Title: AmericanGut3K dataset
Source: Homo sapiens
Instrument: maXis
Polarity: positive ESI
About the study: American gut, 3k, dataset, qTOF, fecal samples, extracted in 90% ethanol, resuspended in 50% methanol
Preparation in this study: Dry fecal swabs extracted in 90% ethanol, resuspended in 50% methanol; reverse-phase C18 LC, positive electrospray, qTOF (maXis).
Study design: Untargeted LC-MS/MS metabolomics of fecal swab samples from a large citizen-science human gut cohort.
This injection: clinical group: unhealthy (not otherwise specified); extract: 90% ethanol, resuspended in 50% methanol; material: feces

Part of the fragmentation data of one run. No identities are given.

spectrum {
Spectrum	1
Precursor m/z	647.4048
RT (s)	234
647.4044  26.4
644.0189  4.7
630.3889  3.1
629.3724  10.4
611.3651  10.7
524.3107  2.4
463.2509  2.8
347.2088  3.2
303.1819  15.1
259.1528  19.7
241.1417  4.5
216.1310  6.9
215.1274  100.0
197.1164  3.7
177.1094  3.0
133.0847  11.5
125.0960  4.3
89.0597  8.8
}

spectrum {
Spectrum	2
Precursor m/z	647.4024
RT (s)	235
647.4025  23.5
644.0087  5.6
630.3872  3.4
629.3774  10.8
612.3749  3.7
611.3651  11.7
391.2255  3.7
347.2092  5.3
304.1827  3.9
303.1796  12.1
260.1634  4.4
259.1540  16.3
216.1310  8.2
215.1267  100.0
199.1252  3.3
177.1088  3.7
133.0878  9.2
89.0576  7.3
}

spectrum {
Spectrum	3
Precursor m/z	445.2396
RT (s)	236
445.2382  100.0
443.2132  7.7
420.1451  7.7
403.1680  7.7
344.2663  9.9
343.1218  7.1
325.1630  7.4
288.1245  10.7
276.1555  8.2
261.1601  7.1
233.0289  8.9
223.9989  8.4
214.0260  6.6
160.0991  6.6
133.0857  9.7
131.0730  7.9
99.0406  6.9
87.0401  8.2
}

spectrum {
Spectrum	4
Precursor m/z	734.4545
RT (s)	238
734.4574  92.4
718.4293  7.1
717.4385  4.8
699.4191  8.8
659.6960  3.9
347.2052  7.9
303.1823  19.3
285.1734  5.1
260.1591  3.9
259.1560  16.1
221.1358  5.4
215.1283  100.0
197.1205  12.1
177.1078  7.9
135.0871  4.0
133.0887  7.5
125.0979  6.2
89.0587  4.2
}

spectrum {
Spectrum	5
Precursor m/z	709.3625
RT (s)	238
709.3666  100.0
707.3914  13.6
706.3557  9.7
652.3702  9.9
651.3600  10.3
622.1824  6.6
622.0291  6.1
618.5720  7.2
533.2141  7.2
436.2586  5.9
321.2101  7.3
280.1465  7.2
237.1542  5.9
231.1245  6.1
225.1846  13.0
210.1221  7.3
155.1008  9.0
133.0858  7.7
}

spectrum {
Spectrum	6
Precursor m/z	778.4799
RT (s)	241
778.4827  100.0
761.4555  7.3
744.4412  3.1
743.4476  2.5
714.8370  2.5
347.2142  4.8
341.1578  2.3
304.1860  3.3
303.1803  9.2
260.1560  4.0
259.1559  5.2
241.1468  2.3
216.1343  5.1
215.1277  52.4
197.1149  3.0
178.1133  4.7
133.0885  7.0
89.0583  6.3
}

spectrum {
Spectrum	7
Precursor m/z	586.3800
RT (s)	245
586.3832  65.1
567.9339  6.6
552.3359  6.2
551.3498  16.8
507.1855  5.9
419.2279  6.0
331.2078  9.7
321.1727  6.0
298.1595  5.6
287.1815  6.6
200.1329  11.3
199.1311  100.0
188.1044  7.1
177.1084  8.7
168.1075  7.3
133.0852  9.0
124.0839  8.3
89.0610  16.8
}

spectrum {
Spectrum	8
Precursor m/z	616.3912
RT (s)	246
616.3939  93.6
600.3654  16.6
540.0060  33.7
475.9912  19.8
393.9725  26.0
317.1965  37.9
291.9369  26.2
290.9232  25.0
289.9392  18.6
269.9419  17.4
267.9429  27.1
247.9309  39.3
246.9190  27.1
245.9402  46.9
229.1448  100.0
212.9175  30.9
185.9500  24.2
89.0581  19.4
}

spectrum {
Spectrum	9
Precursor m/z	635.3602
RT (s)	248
635.3649  100.0
632.4036  3.7
551.3262  2.9
371.1180  2.9
368.2435  2.1
308.1880  2.4
287.1342  3.1
254.1361  2.4
234.1151  2.0
232.1310  2.5
221.1369  2.8
210.1102  3.6
199.1305  10.5
133.0870  6.1
131.0729  2.3
124.0775  2.0
107.0833  2.0
89.0600  4.1
}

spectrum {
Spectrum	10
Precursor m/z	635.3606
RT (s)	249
635.3641  100.0
633.3542  5.4
633.3000  4.0
632.6704  3.3
632.3918  3.4
620.2805  3.5
265.1619  3.7
243.1481  3.9
200.1378  3.4
199.1283  17.2
146.0946  4.6
133.0849  11.3
124.0831  3.8
90.0608  3.4
89.0575  10.6
87.0456  4.5
83.0583  3.7
80.0547  7.5
}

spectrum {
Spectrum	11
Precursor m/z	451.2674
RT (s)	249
451.2636  100.0
449.2561  8.2
448.3087  9.5
448.2595  9.8
432.0473  9.8
430.3225  8.9
426.0469  9.2
394.3185  7.9
391.2433  13.6
371.2172  7.9
321.1694  10.4
321.1412  8.9
283.0983  7.9
247.1606  7.9
196.0560  8.2
133.0877  10.8
129.0708  8.5
79.0541  9.8
}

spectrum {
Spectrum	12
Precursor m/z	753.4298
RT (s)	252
753.4282  100.0
750.4658  5.9
740.2175  6.0
724.3491  5.9
674.4525  5.9
611.2608  6.0
562.8945  6.2
553.8785  5.3
530.2560  5.1
529.2599  5.5
511.0659  5.9
391.2106  5.3
311.2185  6.6
295.1303  5.9
261.1358  6.4
200.1278  5.3
177.1145  5.1
117.0713  5.7
}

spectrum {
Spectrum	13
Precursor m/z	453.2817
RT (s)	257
453.2820  100.0
451.3159  5.2
451.2656  7.2
434.7395  3.3
407.0219  4.2
378.8254  3.7
367.2196  2.9
351.2587  4.9
341.2338  2.8
313.1593  3.9
247.1233  2.8
229.1516  2.9
202.1266  3.9
199.1334  2.9
167.0537  2.8
163.0450  3.0
155.1124  3.2
89.0577  3.0
}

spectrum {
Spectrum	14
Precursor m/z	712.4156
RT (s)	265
712.4174  100.0
710.4457  11.6
710.3936  10.9
709.4553  12.3
709.3026  13.6
705.4035  12.3
696.9905  10.6
642.8171  11.6
595.3256  10.2
449.1520  16.4
394.1175  10.9
367.1426  11.3
310.1849  11.6
295.1294  11.6
255.1609  15.4
243.1495  10.6
177.1087  11.3
133.0788  10.2
}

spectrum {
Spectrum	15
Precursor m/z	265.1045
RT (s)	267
265.1050  100.0
248.2031  6.0
216.1409  5.2
208.0430  11.7
193.0810  4.9
178.0175  7.3
114.0529  6.0
111.0393  5.7
105.0667  6.2
}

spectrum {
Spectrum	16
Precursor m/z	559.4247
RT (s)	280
559.4272  30.2
543.3994  29.3
542.4053  23.9
541.3961  100.0
526.2928  15.3
481.2633  15.8
468.8895  17.6
291.2197  26.1
287.1521  23.0
233.1768  50.4
188.1593  15.8
175.1311  62.1
156.0349  14.0
133.0869  34.7
117.0885  92.4
101.0874  14.4
99.0797  14.4
87.0431  14.4
}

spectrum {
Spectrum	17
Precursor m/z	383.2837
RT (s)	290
381.1870  1.3
366.2550  2.3
365.2537  10.8
172.1410  10.7
171.1377  100.0
133.0882  2.1
89.0594  1.4
}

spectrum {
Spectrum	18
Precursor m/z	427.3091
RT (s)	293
427.3069  2.4
410.2827  4.0
409.2796  12.9
177.1098  1.3
172.1407  13.1
171.1373  100.0
133.0860  2.3
89.0596  1.4
}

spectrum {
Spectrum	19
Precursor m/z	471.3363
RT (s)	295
471.3333  4.2
454.3093  4.9
453.3065  21.0
303.2181  1.3
177.1113  1.9
173.1457  1.2
172.1409  12.5
171.1376  100.0
133.0859  3.7
89.0584  2.9
}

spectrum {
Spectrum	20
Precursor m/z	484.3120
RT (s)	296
484.3124  22.0
481.1970  1.5
467.2904  4.7
364.1817  1.5
332.2037  1.1
323.1751  1.2
247.2155  1.4
246.1542  1.2
234.1389  1.3
191.0836  1.9
173.1241  1.1
172.1400  10.9
171.1377  100.0
133.0851  2.2
131.0727  1.9
109.1030  1.3
103.0385  2.2
89.0632  1.3
}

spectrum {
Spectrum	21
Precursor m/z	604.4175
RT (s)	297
604.4145  3.8
602.4112  59.6
587.3882  1.0
586.3882  5.4
585.3848  17.8
463.2514  1.9
303.2180  1.7
215.1629  1.2
177.1120  2.5
173.1446  1.2
172.1409  11.9
171.1376  100.0
133.0851  6.5
89.0591  5.9
}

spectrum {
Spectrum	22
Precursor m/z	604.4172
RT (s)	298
604.4166  3.9
602.4108  58.6
587.3876  1.3
586.3873  5.3
585.3843  19.8
463.2494  1.8
303.2139  1.6
221.1371  1.0
177.1117  2.2
172.1414  11.5
171.1376  100.0
133.0866  7.2
89.0594  6.1
}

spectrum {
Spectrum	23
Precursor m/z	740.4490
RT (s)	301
740.4498  100.0
737.5009  1.4
736.4954  1.5
595.3320  3.0
172.1382  1.7
171.1359  1.4
}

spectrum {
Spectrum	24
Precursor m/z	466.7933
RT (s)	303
465.2902  3.9
458.7826  4.0
458.2734  2.8
409.1595  3.6
407.1997  4.8
393.2533  3.8
287.1626  4.4
273.1610  2.6
232.1370  2.5
188.1000  3.9
177.1124  5.8
172.1398  7.1
171.1374  100.0
147.1186  2.5
133.0853  13.1
127.1118  4.2
89.0584  10.3
80.0514  2.4
}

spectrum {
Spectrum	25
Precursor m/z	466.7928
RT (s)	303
465.2124  3.2
458.2850  4.1
415.1656  3.6
409.1559  3.6
407.2024  5.8
333.1871  3.2
287.1731  3.2
263.1767  3.2
177.1145  4.3
173.1450  3.5
172.1428  9.2
171.1371  100.0
155.0925  5.2
147.1146  3.8
145.1056  3.1
144.0802  3.2
133.0849  11.9
89.0584  4.0
}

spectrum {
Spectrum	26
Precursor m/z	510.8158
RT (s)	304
509.2849  10.7
502.3116  15.9
499.8375  9.5
493.2071  8.7
450.1914  10.1
449.2129  12.7
390.2599  16.2
347.1965  10.1
275.1449  11.3
233.0824  9.2
188.1135  9.0
175.0961  9.0
171.1351  100.0
163.0287  8.7
147.1148  9.5
144.0781  21.4
143.0834  10.4
89.0577  9.0
}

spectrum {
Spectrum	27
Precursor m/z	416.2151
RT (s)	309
416.2148  1.6
414.2682  1.4
401.2206  1.2
341.1983  2.3
281.1458  1.8
221.1540  1.2
203.1471  1.1
171.1176  1.0
147.0621  1.1
136.0838  1.4
135.0797  13.9
133.0658  2.4
129.0518  2.9
127.0360  1.1
120.0891  11.8
119.0850  100.0
107.0856  1.6
103.0532  1.0
}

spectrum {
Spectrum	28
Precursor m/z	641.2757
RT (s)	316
641.2731  100.0
639.3016  76.8
582.2655  9.7
581.2588  26.8
580.2878  14.3
579.2748  18.2
521.2419  18.4
519.2548  12.5
462.2194  7.8
461.2133  6.9
459.2325  10.3
339.2519  12.2
323.2619  8.3
257.1922  12.3
239.1754  7.3
199.1502  45.2
185.1545  10.1
185.1275  6.4
}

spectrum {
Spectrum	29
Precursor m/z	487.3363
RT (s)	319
487.3354  100.0
485.3109  21.7
444.1704  11.7
444.1364  8.7
421.1328  13.1
413.2480  12.4
353.2388  14.9
247.1729  16.7
233.1574  14.2
215.1727  13.7
187.1495  8.7
175.1487  17.6
173.1349  14.6
149.1326  9.2
147.1171  14.0
147.0382  11.2
121.1029  15.6
119.0853  13.3
}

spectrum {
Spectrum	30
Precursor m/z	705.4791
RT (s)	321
703.5001  8.4
703.4194  8.4
645.3236  7.7
583.3079  8.6
571.3195  9.0
504.2497  7.7
373.2695  21.1
358.2848  43.9
357.2775  100.0
355.2618  17.3
349.2027  9.2
343.2157  8.6
339.2708  7.9
247.1741  9.5
195.1379  10.2
163.1458  9.2
121.1019  8.1
95.0836  10.3
}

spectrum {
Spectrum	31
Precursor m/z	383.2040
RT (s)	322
383.2045  100.0
323.1779  6.0
315.0221  6.5
290.1449  7.2
254.2018  6.2
223.0894  6.2
207.1050  5.2
203.1396  6.0
202.0693  6.0
185.1114  6.5
181.0167  9.2
167.1041  6.2
159.1195  7.7
135.1199  5.5
133.1062  6.2
124.1216  6.2
97.0125  8.4
79.0530  8.2
}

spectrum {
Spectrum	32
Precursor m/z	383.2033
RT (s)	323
383.2055  100.0
381.3233  8.5
365.2499  8.0
358.1999  8.5
323.1836  11.8
284.2618  6.1
273.0120  8.3
230.7559  8.3
203.1370  6.1
199.1725  6.9
185.1183  8.5
173.0955  6.9
160.0970  6.1
153.0372  9.1
133.0986  7.7
132.0636  6.3
123.1124  13.2
107.0838  8.0
}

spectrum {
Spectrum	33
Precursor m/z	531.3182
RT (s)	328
531.3219  100.0
529.7792  14.0
529.3458  12.7
529.2861  18.7
489.8619  8.0
451.3726  8.4
363.1837  11.8
271.1504  10.4
219.1390  7.1
211.0352  8.2
173.1305  8.4
159.1170  9.6
158.1058  7.3
153.0418  20.2
131.0840  9.3
121.1022  9.1
119.0848  10.9
87.0451  8.2
}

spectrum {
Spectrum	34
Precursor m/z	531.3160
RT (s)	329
531.3204  100.0
529.7845  10.6
529.2900  33.2
528.3104  11.3
521.2886  9.6
487.2368  11.3
471.2420  10.6
457.2681  11.8
455.2635  13.2
401.1734  9.1
334.7296  11.5
227.1905  11.8
213.1505  11.5
181.1036  9.4
154.0370  14.4
153.0402  48.3
145.1049  8.7
133.0880  13.2
}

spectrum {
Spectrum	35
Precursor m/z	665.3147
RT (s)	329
665.3219  100.0
663.4266  15.3
647.3959  13.5
627.3761  16.5
610.3666  13.2
605.2807  18.9
569.3419  13.8
547.2888  14.4
487.2670  18.6
351.1869  20.1
336.1718  19.2
335.1715  13.2
323.2529  23.4
287.2027  14.4
199.1579  17.7
147.1243  13.2
146.1064  13.5
121.0982  23.1
}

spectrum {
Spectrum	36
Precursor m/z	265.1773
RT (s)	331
265.1755  100.0
242.9529  10.0
161.0291  4.7
118.9216  6.7
97.0593  8.2
}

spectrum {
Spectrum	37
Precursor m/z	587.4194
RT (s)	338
587.4188  13.7
570.3923  4.7
569.3913  16.2
525.3616  1.0
331.2496  1.9
285.2169  1.3
200.1728  17.1
199.1691  100.0
177.1145  1.5
133.0847  4.7
103.0379  1.3
89.0587  6.5
}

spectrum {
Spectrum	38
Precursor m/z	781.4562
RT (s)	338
781.4580  100.0
779.5126  6.5
779.4348  3.7
778.4971  5.0
777.4993  6.2
772.9487  2.9
740.5737  3.1
688.5261  2.8
613.9343  3.1
434.3804  2.8
415.2586  2.7
415.2338  2.7
407.1871  2.9
268.9856  3.4
227.1263  3.5
200.1742  5.1
199.1711  9.8
133.0914  4.5
}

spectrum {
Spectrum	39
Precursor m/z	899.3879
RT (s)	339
899.3925  100.0
897.5415  15.2
897.4189  64.8
897.3351  11.7
895.4024  12.9
840.3632  15.5
839.3561  25.8
837.3967  16.4
815.1527  15.8
659.3092  14.1
493.2840  13.5
277.1962  11.7
251.0240  11.7
195.1133  13.5
180.0879  13.5
167.0928  11.1
129.0687  14.1
117.0943  11.7
}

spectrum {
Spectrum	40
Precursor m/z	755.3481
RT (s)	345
755.3525  100.0
753.4924  14.0
753.3697  80.5
751.3956  6.9
695.3382  11.8
694.3515  10.8
693.3409  9.3
674.3643  6.3
635.3212  19.0
633.3188  7.5
515.2622  12.5
513.2784  10.2
453.2617  8.6
393.2404  7.2
241.1455  6.4
185.1354  9.0
177.1148  6.2
147.1180  9.1
}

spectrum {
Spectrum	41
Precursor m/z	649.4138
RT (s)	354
649.4138  100.0
647.4182  7.9
646.4215  14.7
600.8851  2.8
529.3012  4.3
468.7883  3.3
467.1779  2.7
409.2432  2.7
393.2280  2.9
364.2880  2.7
339.2243  3.1
309.1890  3.1
213.1814  3.9
177.1072  5.6
173.1346  2.5
153.0940  2.9
143.0842  2.8
91.0552  4.6
}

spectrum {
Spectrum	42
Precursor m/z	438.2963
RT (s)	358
436.7737  57.3
423.3309  72.0
420.2855  47.1
395.2610  58.8
384.3311  45.6
365.2719  50.0
317.2064  75.0
284.2905  52.9
267.2728  45.6
266.2844  100.0
253.2045  67.7
191.1042  75.0
177.1656  67.7
163.1526  47.1
149.0968  97.1
147.1164  60.3
124.0423  50.0
118.0407  52.9
}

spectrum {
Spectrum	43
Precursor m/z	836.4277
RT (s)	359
836.4315  68.6
834.4384  27.4
833.5665  24.8
781.3698  59.1
779.4028  26.3
779.3696  25.2
760.3778  31.0
759.3915  66.1
757.3867  24.5
721.3414  35.8
400.2570  27.4
399.2524  43.4
339.2346  62.1
279.2120  100.0
195.1169  33.6
175.1494  26.3
169.1031  34.3
159.1212  21.9
}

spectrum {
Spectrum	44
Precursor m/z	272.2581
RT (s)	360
272.2598  95.5
256.2344  3.9
255.2590  16.9
254.2495  16.3
254.2147  3.9
254.0586  6.3
231.2507  30.8
230.9160  4.1
230.2470  100.0
213.2380  9.6
212.2393  16.5
199.1673  4.5
185.1230  4.1
152.1499  4.5
109.0992  6.7
97.0629  5.1
83.0519  7.7
81.0732  8.4
}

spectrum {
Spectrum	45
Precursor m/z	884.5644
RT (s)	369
884.5643  100.0
882.5397  3.3
882.0293  4.7
881.6136  2.4
881.5243  5.5
880.6113  4.8
683.3807  2.0
228.2036  4.6
227.2016  5.8
133.0849  1.4
89.0587  1.5
}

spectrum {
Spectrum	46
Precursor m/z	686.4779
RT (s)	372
686.4772  5.4
359.2786  2.6
271.2266  1.4
265.1641  1.2
229.2064  1.3
228.2037  14.9
227.2005  100.0
221.1385  1.9
177.1118  5.2
133.0856  8.2
89.0593  6.2
}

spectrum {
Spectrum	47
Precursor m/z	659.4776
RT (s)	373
659.4774  15.8
642.4497  3.6
641.4479  10.3
463.2513  1.4
229.2067  1.4
228.2037  15.5
227.2006  100.0
221.1375  1.1
177.1121  2.5
133.0856  5.8
89.0593  5.6
}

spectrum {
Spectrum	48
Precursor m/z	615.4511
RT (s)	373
615.4507  11.1
598.4238  3.6
597.4214  10.7
419.2265  1.4
229.2063  1.7
228.2042  15.0
227.2006  100.0
177.1117  2.1
133.0858  4.6
89.0595  5.0
}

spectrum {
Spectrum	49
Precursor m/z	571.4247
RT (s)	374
571.4252  12.7
555.4016  1.3
554.3986  6.6
553.3950  20.5
359.2779  1.2
229.2068  1.8
228.2039  15.5
227.2006  100.0
221.1380  1.2
177.1123  3.2
133.0859  5.1
89.0592  3.9
}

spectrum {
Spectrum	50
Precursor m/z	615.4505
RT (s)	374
615.4514  14.2
599.4278  1.0
598.4249  4.5
597.4208  13.1
419.2250  1.2
229.2071  1.6
228.2042  16.8
227.2007  100.0
221.1381  1.0
177.1116  2.2
133.0861  5.3
89.0596  4.4
}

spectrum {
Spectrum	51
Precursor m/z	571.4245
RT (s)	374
571.4244  12.8
555.3992  1.4
554.3992  6.5
553.3954  22.3
359.2786  1.1
229.2068  1.7
228.2036  16.2
227.2006  100.0
221.1393  1.0
177.1123  2.8
133.0856  4.1
89.0594  4.1
}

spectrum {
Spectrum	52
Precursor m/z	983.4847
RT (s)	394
983.4875  100.0
981.6365  18.4
981.5029  32.9
980.5127  3.2
979.5253  4.7
979.4929  4.2
924.4647  8.6
923.4665  7.5
922.4710  3.1
863.4403  8.3
803.4130  5.4
743.3990  11.8
683.3798  5.3
681.3983  3.5
623.3661  4.2
213.1645  3.9
183.1145  3.5
131.0843  3.3
}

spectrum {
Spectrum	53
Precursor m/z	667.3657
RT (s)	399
667.3696  100.0
665.3922  21.6
664.4367  10.1
664.3719  6.4
608.3469  6.4
607.3479  18.7
605.3624  7.2
547.3229  11.3
545.3464  5.8
488.3110  7.2
487.3064  8.2
427.2782  13.8
326.2793  8.6
325.2778  19.5
308.2664  6.7
307.2666  23.3
227.2025  10.9
89.0591  8.6
}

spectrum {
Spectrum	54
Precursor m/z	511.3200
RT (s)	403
511.3187  100.0
509.3350  2.3
509.3069  2.5
508.8435  4.6
508.2998  2.5
500.3267  3.7
256.2359  11.6
255.2317  71.7
228.2024  2.5
227.2013  15.0
211.2067  2.6
188.1022  1.8
177.1104  7.2
155.0965  1.9
142.0255  4.2
133.0855  11.3
117.0903  1.7
89.0593  6.3
}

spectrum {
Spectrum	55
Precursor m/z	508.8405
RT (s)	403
507.2979  6.1
500.8268  2.5
500.3226  3.5
387.2452  2.8
256.2350  14.9
255.2324  100.0
228.2003  2.6
227.1988  25.5
221.1385  2.3
211.2093  3.4
210.1202  3.1
199.1239  3.0
177.1101  4.8
133.0853  13.2
131.0691  2.2
89.0606  9.5
87.0431  3.2
85.0988  4.1
}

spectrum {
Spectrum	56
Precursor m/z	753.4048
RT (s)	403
753.4055  100.0
751.5134  16.4
751.4253  28.6
750.5391  8.9
750.4149  7.1
694.3896  10.9
693.3877  15.6
633.3574  12.6
631.3865  5.4
574.3408  4.7
573.3288  4.9
514.3208  4.9
513.3217  11.8
453.2973  7.8
227.1996  6.0
157.1198  4.2
133.0848  7.7
99.0819  4.1
}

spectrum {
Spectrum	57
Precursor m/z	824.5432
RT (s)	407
824.5441  100.0
821.5956  1.6
820.5917  3.0
595.3289  2.6
256.2361  2.2
255.2319  3.3
}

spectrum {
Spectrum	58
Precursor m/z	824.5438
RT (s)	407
824.5439  100.0
821.5938  1.3
820.5926  2.5
595.3274  1.8
257.2389  1.6
256.2355  2.0
255.2319  2.8
}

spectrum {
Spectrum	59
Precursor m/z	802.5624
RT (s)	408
802.5628  8.0
387.3098  2.5
309.1855  1.0
299.2545  1.9
265.1639  1.6
257.2381  1.6
256.2354  18.9
255.2316  100.0
221.1390  1.9
177.1117  3.5
133.0853  9.3
89.0595  6.0
87.0423  1.1
}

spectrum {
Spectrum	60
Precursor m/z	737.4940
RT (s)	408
737.4938  10.4
735.4874  100.0
507.2778  1.0
}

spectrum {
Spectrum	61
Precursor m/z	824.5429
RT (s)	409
824.5434  100.0
821.5969  1.3
820.5950  3.3
595.3311  2.1
256.2351  2.0
255.2319  3.2
}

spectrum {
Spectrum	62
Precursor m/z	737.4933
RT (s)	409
737.4936  10.8
735.4875  100.0
507.2771  1.1
}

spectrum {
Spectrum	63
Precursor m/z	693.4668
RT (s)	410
693.4666  10.1
691.4611  100.0
463.2527  1.1
}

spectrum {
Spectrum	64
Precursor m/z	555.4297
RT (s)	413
555.4294  7.7
538.4038  5.6
537.4002  16.7
257.2394  2.3
256.2355  17.6
255.2318  100.0
177.1122  1.5
133.0853  2.5
89.0591  2.5
}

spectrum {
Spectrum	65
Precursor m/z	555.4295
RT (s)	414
555.4288  7.2
539.4083  1.3
538.4036  5.8
537.3999  16.7
257.2372  1.8
256.2349  17.2
255.2317  100.0
177.1099  1.3
133.0855  2.9
89.0589  2.9
}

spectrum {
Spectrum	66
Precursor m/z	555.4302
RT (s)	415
555.4315  6.3
539.4062  1.0
538.4041  5.4
537.4000  15.5
331.1728  1.1
257.2395  2.0
256.2354  16.5
255.2319  100.0
177.1132  1.2
133.0860  3.2
89.0592  2.2
}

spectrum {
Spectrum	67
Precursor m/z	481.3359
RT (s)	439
479.3340  2.4
285.2693  1.8
284.2670  24.7
283.2642  100.0
265.1612  1.6
239.2341  3.4
221.1376  3.7
199.1279  1.9
177.1099  10.8
175.0916  1.7
155.0984  1.7
133.0847  18.4
131.0687  2.4
97.1010  1.2
89.0590  15.5
89.0381  1.2
85.1009  1.2
83.0845  1.6
}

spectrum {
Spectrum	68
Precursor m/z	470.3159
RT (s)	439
470.3196  3.5
457.2778  3.3
437.2449  4.4
403.2878  3.5
284.2659  18.9
283.2627  100.0
254.1393  3.9
239.2397  8.8
210.1120  7.9
166.0907  4.8
163.1524  3.2
144.0764  5.7
144.0626  5.0
141.1645  3.2
133.0852  11.3
110.1081  4.4
89.0596  10.6
85.0999  3.3
}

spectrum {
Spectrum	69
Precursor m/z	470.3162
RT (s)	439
470.3195  11.9
377.2086  2.2
353.2116  2.3
285.2721  2.1
284.2661  25.8
283.2636  100.0
240.2432  3.5
239.2391  7.0
221.2292  2.4
210.1246  2.2
188.1011  2.1
177.1129  5.0
166.0895  4.0
144.0771  2.3
133.0851  6.4
85.1006  8.0
83.0851  3.9
81.0714  2.5
}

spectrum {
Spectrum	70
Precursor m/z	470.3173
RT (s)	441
470.3182  11.1
455.2952  2.8
307.2157  3.8
284.2663  22.9
283.2631  100.0
282.8485  2.7
281.2493  2.8
240.2374  5.2
239.2379  4.0
210.1180  4.7
209.0371  2.9
188.1001  5.6
177.1113  5.2
133.0891  4.5
123.1164  3.1
109.0991  7.2
95.0839  4.3
83.0867  2.5
}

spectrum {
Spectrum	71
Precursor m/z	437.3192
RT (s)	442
434.7733  9.1
284.2657  19.6
283.2633  100.0
247.1666  6.6
229.1595  6.9
203.1870  7.2
201.1647  8.5
177.1637  9.4
177.1108  25.7
175.1475  7.0
164.1177  6.7
163.1499  8.5
147.1180  9.1
133.0853  22.8
132.9526  6.4
109.0974  8.6
98.9841  37.4
89.0589  36.0
}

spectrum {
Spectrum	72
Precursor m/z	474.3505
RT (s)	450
474.3503  4.5
472.3260  3.2
471.4038  2.3
471.3177  6.6
357.2594  2.2
337.2287  2.4
297.2766  3.3
284.2669  15.3
283.2640  100.0
283.1685  2.3
238.2174  2.2
205.1079  3.0
168.0724  2.6
135.0822  2.2
124.0821  3.8
99.0423  3.1
89.0587  2.5
85.1014  2.8
}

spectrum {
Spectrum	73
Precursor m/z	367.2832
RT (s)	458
367.2788  100.0
365.2828  14.7
350.3378  7.2
311.2759  9.6
290.3085  8.0
289.2943  7.5
251.0721  9.1
206.2032  12.0
199.1696  6.7
195.0240  10.2
187.1354  6.7
153.1205  6.4
136.1206  7.0
129.0716  7.5
123.1185  9.1
119.0822  7.2
93.0698  7.8
83.0865  8.8
}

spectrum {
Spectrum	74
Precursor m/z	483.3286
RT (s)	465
483.3336  84.3
481.3504  100.0
464.2791  5.3
389.0738  4.4
387.0095  5.0
368.9849  3.5
361.3125  5.7
352.9627  4.4
327.1387  3.7
243.2009  4.3
233.1704  3.7
227.1993  4.1
209.1608  4.3
189.1506  4.9
181.0834  3.5
168.8690  4.4
126.8663  3.6
81.0695  3.9
}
